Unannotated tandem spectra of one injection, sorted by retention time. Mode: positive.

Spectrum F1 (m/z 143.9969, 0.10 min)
84.960 <1.00>
97.008 <0.15>
102.013 <0.04>
102.948 <0.04>
102.970 <0.16>
120.024 <0.34>
120.981 <0.06>
121.966 <0.14>
122.019 <0.47>

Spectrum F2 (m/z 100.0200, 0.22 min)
58.954 <0.08>
58.998 <0.76>
59.941 <0.08>
59.999 <0.07>
72.045 <0.06>
77.009 <0.51>
78.009 <0.05>
82.014 <1.00>
83.014 <0.08>
95.019 <0.08>

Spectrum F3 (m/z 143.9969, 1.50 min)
78.997 <0.05>
84.960 <1.00>
97.008 <0.16>
102.970 <0.15>
120.024 <0.55>
121.966 <0.12>
122.019 <0.42>

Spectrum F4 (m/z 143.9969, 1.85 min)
78.997 <0.06>
84.960 <1.00>
97.007 <0.14>
102.970 <0.19>
120.023 <0.48>
120.981 <0.05>
121.966 <0.17>
122.019 <0.54>

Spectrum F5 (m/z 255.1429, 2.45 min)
71.977 <0.04>
84.960 <0.06>
136.033 <0.06>
156.081 <0.11>
157.961 <0.05>
162.851 <0.05>
195.111 <0.11>
206.772 <0.07>
232.929 <0.22>
255.143 <1.00>

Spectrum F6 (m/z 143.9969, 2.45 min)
62.929 <0.08>
78.997 <0.07>
84.960 <1.00>
97.008 <0.22>
102.013 <0.06>
102.970 <0.16>
120.024 <0.64>
120.981 <0.06>
121.966 <0.50>
122.019 <0.67>

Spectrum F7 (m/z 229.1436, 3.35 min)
70.065 <1.00>
86.096 <0.10>
149.059 <0.06>
152.999 <0.06>

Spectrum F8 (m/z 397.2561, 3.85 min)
80.070 <0.01>
86.097 <0.03>
113.961 <0.02>
197.901 <0.02>
199.181 <0.02>
209.947 <0.02>
272.128 <0.10>
297.367 <0.02>
397.256 <1.00>

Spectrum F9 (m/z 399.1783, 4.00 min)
81.094 <0.04>
96.132 <0.03>
116.006 <0.04>
138.038 <0.04>
235.284 <0.04>
338.836 <0.04>
352.803 <0.04>
399.177 <1.00>

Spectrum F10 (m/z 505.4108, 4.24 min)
55.914 <0.05>
223.266 <0.07>
423.722 <0.08>
505.412 <1.00>

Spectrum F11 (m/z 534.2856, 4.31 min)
57.953 <0.02>
60.070 <0.02>
92.945 <0.03>
145.134 <0.12>
160.085 <0.03>
239.084 <0.02>
504.431 <0.03>
534.286 <1.00>

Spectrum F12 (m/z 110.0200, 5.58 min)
77.999 <0.11>
87.004 <1.00>
96.009 <0.10>

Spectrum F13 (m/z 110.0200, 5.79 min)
67.055 <0.05>
77.999 <0.10>
87.004 <1.00>
96.009 <0.10>

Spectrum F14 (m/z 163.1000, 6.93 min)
72.934 <0.04>
72.937 <0.28>
90.948 <0.09>
95.086 <0.04>
100.025 <0.19>
113.964 <0.95>
121.958 <0.04>
131.974 <0.24>
140.972 <0.08>
163.098 <1.00>

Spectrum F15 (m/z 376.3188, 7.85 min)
331.135 <0.07>
333.150 <0.23>
335.167 <1.00>
336.170 <0.16>
376.319 <0.16>

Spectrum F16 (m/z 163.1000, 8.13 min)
72.937 <0.22>
90.948 <0.08>
100.024 <0.03>
113.964 <0.53>
122.071 <0.12>
123.079 <0.04>
123.092 <0.02>
131.974 <0.22>
163.098 <1.00>

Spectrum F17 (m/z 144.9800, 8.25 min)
62.929 <0.19>
103.956 <0.13>
121.966 <1.00>
144.982 <0.04>

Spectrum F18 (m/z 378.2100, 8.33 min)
333.155 <0.09>
335.167 <0.40>
337.182 <1.00>
338.186 <0.20>
353.176 <0.05>
355.193 <0.61>

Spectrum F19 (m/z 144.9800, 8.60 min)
62.929 <0.19>
103.955 <0.13>
121.966 <1.00>
144.982 <0.05>

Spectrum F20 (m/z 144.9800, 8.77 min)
62.929 <0.19>
103.955 <0.13>
121.966 <1.00>
144.982 <0.04>

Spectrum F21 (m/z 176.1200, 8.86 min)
135.044 <0.07>
135.092 <0.05>
135.926 <0.05>
136.099 <0.04>
148.087 <0.05>
153.937 <0.08>
159.067 <0.05>
176.118 <1.00>

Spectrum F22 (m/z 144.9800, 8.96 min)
62.929 <0.19>
103.956 <0.12>
121.966 <1.00>
144.982 <0.05>

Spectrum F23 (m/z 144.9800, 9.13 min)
62.929 <0.19>
103.955 <0.13>
121.966 <1.00>
144.982 <0.05>

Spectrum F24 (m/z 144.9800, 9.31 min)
62.929 <0.21>
103.955 <0.14>
121.966 <1.00>
144.982 <0.04>

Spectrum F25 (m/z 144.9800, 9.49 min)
62.929 <0.20>
103.956 <0.15>
121.966 <1.00>
144.982 <0.04>

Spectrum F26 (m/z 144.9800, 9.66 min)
62.929 <0.20>
103.956 <0.12>
121.966 <1.00>
144.982 <0.04>

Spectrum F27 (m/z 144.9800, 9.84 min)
62.929 <0.17>
103.955 <0.15>
121.966 <1.00>
144.982 <0.05>

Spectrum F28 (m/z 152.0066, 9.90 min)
59.927 <0.06>
68.050 <0.10>
88.004 <1.00>
97.009 <0.57>
100.014 <0.11>
115.964 <0.12>

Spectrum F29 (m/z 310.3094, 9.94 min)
119.940 <0.03>
142.955 <0.10>
158.970 <0.03>
160.965 <0.14>
193.179 <0.03>
244.982 <0.03>
245.982 <0.04>
246.977 <0.46>
264.988 <0.25>
310.308 <1.00>

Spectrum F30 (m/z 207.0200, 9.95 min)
115.964 <1.00>
133.975 <0.33>
165.991 <0.08>
184.001 <0.13>

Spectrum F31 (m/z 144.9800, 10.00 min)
62.929 <0.18>
103.956 <0.15>
121.966 <1.00>
144.982 <0.05>

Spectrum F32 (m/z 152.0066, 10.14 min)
88.004 <0.98>
89.002 <0.21>
95.120 <0.18>
97.009 <1.00>
100.014 <0.19>
111.020 <0.35>
115.964 <0.20>
138.979 <0.21>
146.818 <0.21>

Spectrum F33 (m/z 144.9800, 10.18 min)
62.929 <0.18>
103.956 <0.12>
121.966 <1.00>

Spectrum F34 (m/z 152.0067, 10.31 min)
56.981 <0.15>
61.987 <0.15>
68.050 <0.17>
88.005 <1.00>
97.010 <0.35>
110.993 <0.18>
111.021 <0.25>
115.965 <0.20>
117.871 <0.18>

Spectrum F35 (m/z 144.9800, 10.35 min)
62.929 <0.19>
103.956 <0.15>
121.966 <1.00>

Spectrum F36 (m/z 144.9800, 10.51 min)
62.929 <0.21>
103.956 <0.12>
121.966 <1.00>
144.982 <0.05>

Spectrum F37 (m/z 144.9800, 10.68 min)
62.929 <0.21>
103.956 <0.15>
121.966 <1.00>

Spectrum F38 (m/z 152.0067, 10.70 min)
55.055 <0.11>
78.043 <0.13>
88.004 <1.00>
95.100 <0.13>
97.009 <0.55>
100.960 <0.14>
138.980 <0.16>

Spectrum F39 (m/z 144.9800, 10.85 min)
62.929 <0.19>
103.955 <0.14>
121.966 <1.00>

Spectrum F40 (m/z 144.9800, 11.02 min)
62.929 <0.17>
103.956 <0.13>
121.966 <1.00>

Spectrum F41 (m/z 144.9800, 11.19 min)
62.929 <0.18>
103.955 <0.14>
121.966 <1.00>
144.982 <0.06>

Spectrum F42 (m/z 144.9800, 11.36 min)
62.929 <0.16>
103.956 <0.13>
121.966 <1.00>

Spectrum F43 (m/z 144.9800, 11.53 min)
62.929 <0.18>
103.955 <0.15>
121.966 <1.00>
144.982 <0.07>

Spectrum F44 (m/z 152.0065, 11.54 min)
54.891 <0.12>
68.050 <0.14>
86.937 <0.11>
88.004 <1.00>
89.091 <0.12>
97.009 <0.61>

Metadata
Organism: Rattus norvegicus
Mass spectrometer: Q Exactive
Sample: setting: site NY; material: cecum; extract: 50% MeOH; method: C18 reverse phase, positive mode, Q Exactive
Project: CMI - SEED - Cecum Metabolomics
